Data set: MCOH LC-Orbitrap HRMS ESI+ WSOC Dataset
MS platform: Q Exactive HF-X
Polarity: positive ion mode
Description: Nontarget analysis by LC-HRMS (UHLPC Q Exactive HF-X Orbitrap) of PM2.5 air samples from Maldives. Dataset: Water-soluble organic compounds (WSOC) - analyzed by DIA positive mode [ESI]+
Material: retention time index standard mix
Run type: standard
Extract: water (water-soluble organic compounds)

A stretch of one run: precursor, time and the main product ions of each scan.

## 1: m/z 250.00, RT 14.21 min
53.0389[0.293]
57.0701[0.480]
59.0606[0.817]
65.0387[0.647]
79.0590[0.319]
81.0772[0.294]
91.0593[1.000]
95.0534[0.368]
98.9875[0.325]
102.0936[0.440]
115.0541[0.427]
119.0491[0.929]
127.0154[0.457]
149.0233[0.734]
161.0959[0.661]
209.0596[0.308]
221.1170[0.446]
235.1690[0.526]

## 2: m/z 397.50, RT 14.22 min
55.0545[0.060]
58.0654[0.056]
59.0606[1.000]
62.9819[0.061]
69.0699[0.086]
79.0590[0.092]
81.0772[0.113]
84.0874[0.180]
91.0594[0.265]
96.0851[0.080]
101.0620[0.063]
102.0936[0.453]
113.0596[0.055]
114.0913[0.158]
119.0491[0.542]
119.0601[0.075]
322.2486[0.055]
340.2591[0.053]

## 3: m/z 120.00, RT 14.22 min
55.0545[0.124]
58.0290[0.107]
58.0653[0.633]
59.0494[0.539]
59.0606[0.135]
59.0732[0.501]
60.0446[0.414]
62.9292[0.080]
65.0387[0.173]
67.0543[0.133]
69.0335[0.069]
69.0699[0.112]
79.0590[0.086]
91.0594[0.233]
95.0646[0.127]
98.9875[1.000]
100.0790[0.216]
118.0862[0.347]

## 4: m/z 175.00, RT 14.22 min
51.0233[0.212]
62.9292[0.458]
64.9274[0.209]
65.0387[0.434]
81.0772[0.215]
91.0594[0.325]
95.0534[0.232]
105.0711[0.302]
118.0862[0.343]
121.0284[0.187]
123.0440[1.000]
137.0596[0.220]
138.9926[0.479]
140.9908[0.210]
146.0726[0.216]
149.0233[0.515]
161.0960[0.387]
165.0546[0.357]

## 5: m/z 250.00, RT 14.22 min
53.0389[0.202]
57.0701[0.291]
59.0606[0.552]
65.0387[0.478]
79.0590[0.189]
91.0594[0.760]
93.0741[0.189]
95.0534[0.225]
98.9875[0.216]
102.0936[0.282]
115.0542[0.266]
119.0491[1.000]
127.0154[0.292]
149.0233[0.370]
161.0960[0.360]
165.0546[0.177]
221.1171[0.254]
235.1690[0.364]

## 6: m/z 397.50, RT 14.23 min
55.0545[0.060]
59.0606[1.000]
65.0387[0.068]
69.0699[0.078]
79.0590[0.086]
81.0772[0.095]
84.0874[0.139]
91.0594[0.367]
96.0851[0.072]
101.0620[0.052]
102.0936[0.344]
109.0648[0.059]
113.0596[0.138]
114.0913[0.139]
119.0491[0.848]
120.0525[0.071]
322.2486[0.056]
340.2592[0.057]

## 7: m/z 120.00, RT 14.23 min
55.0545[0.116]
58.0290[0.103]
58.0654[0.698]
59.0494[0.452]
59.0606[0.145]
59.0732[0.554]
60.0446[0.402]
62.9292[0.119]
65.0387[0.151]
67.0543[0.114]
69.0336[0.081]
69.0699[0.103]
79.0590[0.091]
91.0594[0.229]
95.0646[0.102]
98.9875[1.000]
100.0790[0.194]
118.0862[0.378]

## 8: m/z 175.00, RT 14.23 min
62.9292[0.663]
64.9274[0.323]
65.0387[0.435]
81.0772[0.238]
91.0594[0.368]
95.0534[0.244]
105.0711[0.313]
118.0862[0.448]
121.0284[0.216]
123.0440[1.000]
135.0440[0.244]
137.0597[0.232]
138.9927[0.791]
140.9909[0.373]
146.0726[0.225]
149.0233[0.546]
161.0960[0.413]
165.0546[0.357]

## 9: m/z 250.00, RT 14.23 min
53.0389[0.147]
55.0545[0.138]
57.0701[0.217]
59.0606[0.464]
65.0387[0.409]
79.0590[0.156]
91.0594[0.629]
93.0741[0.141]
95.0534[0.165]
98.9875[0.165]
102.0936[0.160]
115.0542[0.192]
119.0491[1.000]
127.0154[0.208]
149.0233[0.243]
161.0960[0.208]
221.1171[0.163]
235.1691[0.197]

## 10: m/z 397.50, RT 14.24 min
55.0545[0.059]
57.0701[0.048]
59.0606[1.000]
65.0387[0.067]
67.0543[0.051]
69.0699[0.074]
79.0590[0.080]
81.0772[0.074]
84.0874[0.113]
91.0594[0.378]
96.0851[0.070]
102.0937[0.291]
109.0648[0.051]
113.0596[0.201]
114.0913[0.138]
119.0491[0.868]
120.0525[0.076]
322.2487[0.052]

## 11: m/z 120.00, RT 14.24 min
55.0545[0.105]
58.0290[0.106]
58.0653[0.646]
59.0494[0.462]
59.0606[0.136]
59.0732[0.494]
60.0446[0.370]
62.9292[0.094]
65.0387[0.133]
67.0543[0.103]
69.0335[0.102]
69.0699[0.110]
79.0590[0.097]
91.0593[0.231]
95.0646[0.098]
98.9875[1.000]
100.0790[0.215]
118.0862[0.367]

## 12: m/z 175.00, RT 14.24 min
51.0233[0.301]
62.9292[0.933]
64.9273[0.438]
65.0387[0.571]
81.0772[0.333]
91.0593[0.503]
95.0534[0.343]
105.0710[0.423]
115.0542[0.264]
118.0862[0.663]
121.0284[0.267]
123.0440[1.000]
135.0439[0.314]
138.9926[0.634]
140.9908[0.279]
149.0233[0.642]
161.0960[0.431]
165.0546[0.360]

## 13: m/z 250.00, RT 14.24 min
53.0389[0.153]
55.0545[0.150]
57.0701[0.184]
59.0606[0.467]
65.0387[0.421]
79.0590[0.161]
81.0772[0.143]
91.0593[0.669]
93.0741[0.155]
95.0534[0.166]
98.9875[0.166]
102.0936[0.157]
115.0542[0.181]
119.0491[1.000]
127.0154[0.226]
149.0233[0.204]
161.0960[0.169]
221.1171[0.125]

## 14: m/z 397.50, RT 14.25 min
55.0545[0.066]
59.0606[0.930]
65.0387[0.075]
69.0336[0.062]
69.0699[0.074]
79.0590[0.072]
81.0772[0.070]
84.0874[0.099]
91.0594[0.424]
96.0851[0.066]
102.0937[0.218]
109.0648[0.059]
113.0596[0.296]
114.0913[0.130]
119.0492[1.000]
119.0601[0.141]
120.0525[0.086]
340.2592[0.056]

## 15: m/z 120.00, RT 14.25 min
55.0545[0.100]
58.0290[0.099]
58.0654[0.612]
59.0494[0.453]
59.0606[0.145]
59.0732[0.479]
60.0446[0.365]
62.9292[0.097]
65.0387[0.143]
67.0543[0.113]
69.0335[0.103]
69.0699[0.108]
79.0590[0.084]
91.0594[0.223]
95.0646[0.109]
98.9875[1.000]
100.0790[0.200]
118.0862[0.343]

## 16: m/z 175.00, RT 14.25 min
59.0606[0.332]
62.9292[0.699]
64.9274[0.327]
65.0387[0.603]
81.0772[0.390]
91.0594[0.573]
95.0534[0.369]
105.0711[0.454]
115.0542[0.304]
118.0862[0.771]
121.0284[0.302]
123.0440[1.000]
135.0439[0.371]
138.9926[0.872]
140.9908[0.393]
149.0233[0.710]
161.0960[0.403]
165.0546[0.368]

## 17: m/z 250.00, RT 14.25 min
53.0389[0.149]
55.0545[0.154]
57.0701[0.188]
59.0606[0.619]
65.0387[0.427]
79.0590[0.169]
81.0772[0.153]
91.0593[0.646]
93.0741[0.175]
95.0534[0.178]
95.0898[0.153]
98.9875[0.201]
102.0936[0.150]
115.0542[0.182]
119.0491[1.000]
127.0154[0.268]
149.0233[0.207]
161.0960[0.148]

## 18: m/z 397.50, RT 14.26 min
55.0545[0.064]
59.0606[1.000]
65.0387[0.065]
67.0543[0.054]
69.0336[0.057]
69.0700[0.086]
79.0590[0.083]
81.0772[0.078]
84.0874[0.100]
91.0594[0.398]
96.0851[0.074]
102.0937[0.223]
109.0648[0.061]
113.0596[0.338]
114.0913[0.150]
119.0491[0.933]
120.0525[0.082]
322.2487[0.059]

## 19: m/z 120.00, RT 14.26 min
55.0545[0.105]
58.0290[0.077]
58.0653[0.633]
59.0494[0.440]
59.0606[0.123]
59.0732[0.483]
60.0446[0.378]
62.9292[0.111]
65.0387[0.102]
67.0543[0.114]
69.0335[0.099]
69.0699[0.110]
79.0590[0.076]
91.0593[0.200]
95.0646[0.096]
98.9875[1.000]
100.0790[0.199]
118.0862[0.341]

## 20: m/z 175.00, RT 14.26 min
55.0545[0.235]
59.0606[0.274]
62.9292[0.729]
64.9274[0.317]
65.0387[0.366]
81.0772[0.297]
83.0930[0.233]
91.0593[0.427]
95.0534[0.257]
105.0710[0.315]
118.0862[0.637]
123.0440[0.631]
135.0439[0.309]
138.9926[1.000]
140.9908[0.440]
149.0233[0.457]
161.0960[0.269]
165.0545[0.218]

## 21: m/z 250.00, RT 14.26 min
53.0389[0.195]
55.0545[0.199]
57.0701[0.232]
59.0606[0.716]
65.0387[0.471]
79.0590[0.206]
81.0772[0.182]
91.0594[0.796]
93.0741[0.205]
95.0534[0.231]
95.0898[0.194]
98.9875[0.253]
113.0596[0.172]
115.0542[0.244]
119.0491[1.000]
127.0154[0.351]
149.0233[0.216]
161.0960[0.174]

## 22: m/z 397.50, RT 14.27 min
55.0545[0.057]
59.0606[1.000]
65.0387[0.059]
69.0699[0.082]
79.0590[0.081]
81.0772[0.069]
84.0874[0.088]
91.0593[0.352]
96.0851[0.080]
102.0936[0.187]
109.0648[0.052]
113.0596[0.285]
114.0913[0.156]
119.0491[0.753]
120.0524[0.063]
128.9534[0.057]
322.2486[0.057]
340.2591[0.054]

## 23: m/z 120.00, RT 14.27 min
55.0545[0.116]
58.0290[0.091]
58.0653[0.649]
59.0494[0.468]
59.0606[0.126]
59.0732[0.525]
60.0446[0.363]
62.9292[0.100]
65.0387[0.095]
67.0543[0.111]
69.0335[0.077]
69.0699[0.100]
79.0590[0.074]
91.0594[0.186]
95.0646[0.098]
98.9875[1.000]
100.0790[0.211]
118.0862[0.346]

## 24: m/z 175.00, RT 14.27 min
51.0233[0.233]
55.0545[0.283]
59.0606[0.314]
62.9292[0.723]
63.9287[0.221]
64.9274[0.330]
65.0387[0.397]
81.0772[0.275]
83.0930[0.241]
91.0594[0.411]
95.0534[0.252]
105.0711[0.304]
118.0862[0.657]
123.0440[0.479]
135.0440[0.313]
138.9926[1.000]
140.9908[0.459]
149.0233[0.388]

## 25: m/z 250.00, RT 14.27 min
53.0389[0.214]
55.0545[0.240]
57.0701[0.234]
59.0606[0.778]
65.0387[0.460]
67.0543[0.192]
79.0590[0.231]
81.0772[0.210]
91.0594[0.781]
93.0741[0.238]
95.0534[0.255]
95.0898[0.210]
98.9875[0.305]
105.0459[0.166]
115.0542[0.234]
119.0491[1.000]
127.0154[0.385]
149.0233[0.218]

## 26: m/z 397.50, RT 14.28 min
55.0545[0.069]
59.0606[1.000]
65.0387[0.059]
69.0699[0.086]
79.0590[0.083]
81.0772[0.072]
84.0874[0.090]
91.0594[0.304]
96.0851[0.086]
102.0937[0.177]
113.0597[0.236]
114.0913[0.172]
119.0492[0.636]
119.0601[0.093]
120.0525[0.054]
128.9534[0.068]
322.2487[0.060]
340.2592[0.061]

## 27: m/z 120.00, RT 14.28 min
55.0545[0.115]
58.0290[0.089]
58.0653[0.651]
59.0494[0.484]
59.0606[0.154]
59.0732[0.515]
60.0446[0.368]
62.9292[0.115]
65.0387[0.093]
67.0543[0.108]
69.0335[0.071]
69.0699[0.104]
79.0590[0.083]
91.0593[0.154]
95.0646[0.095]
98.9875[1.000]
100.0790[0.188]
118.0862[0.344]

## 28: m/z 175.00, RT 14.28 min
55.0545[0.248]
57.0701[0.201]
59.0606[0.261]
62.9292[0.769]
63.9287[0.192]
64.9273[0.351]
65.0387[0.324]
81.0772[0.245]
83.0930[0.242]
91.0593[0.373]
95.0534[0.213]
105.0710[0.243]
118.0862[0.593]
123.0440[0.345]
135.0439[0.253]
138.9926[1.000]
140.9908[0.470]
149.0233[0.281]

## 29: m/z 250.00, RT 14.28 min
53.0389[0.291]
55.0545[0.324]
57.0701[0.298]
59.0606[0.979]
65.0387[0.557]
67.0543[0.222]
79.0590[0.315]
81.0772[0.293]
91.0593[0.929]
93.0741[0.331]
95.0534[0.337]
95.0898[0.264]
98.9875[0.385]
102.0936[0.220]
115.0542[0.343]
119.0491[1.000]
127.0154[0.530]
149.0233[0.243]

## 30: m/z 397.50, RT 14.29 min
55.0545[0.069]
59.0606[1.000]
65.0387[0.051]
67.0543[0.050]
69.0699[0.092]
71.0855[0.045]
79.0590[0.085]
81.0772[0.066]
84.0874[0.078]
91.0594[0.260]
96.0851[0.080]
102.0936[0.141]
113.0596[0.179]
114.0913[0.161]
119.0491[0.505]
128.9534[0.076]
322.2487[0.057]
340.2593[0.052]
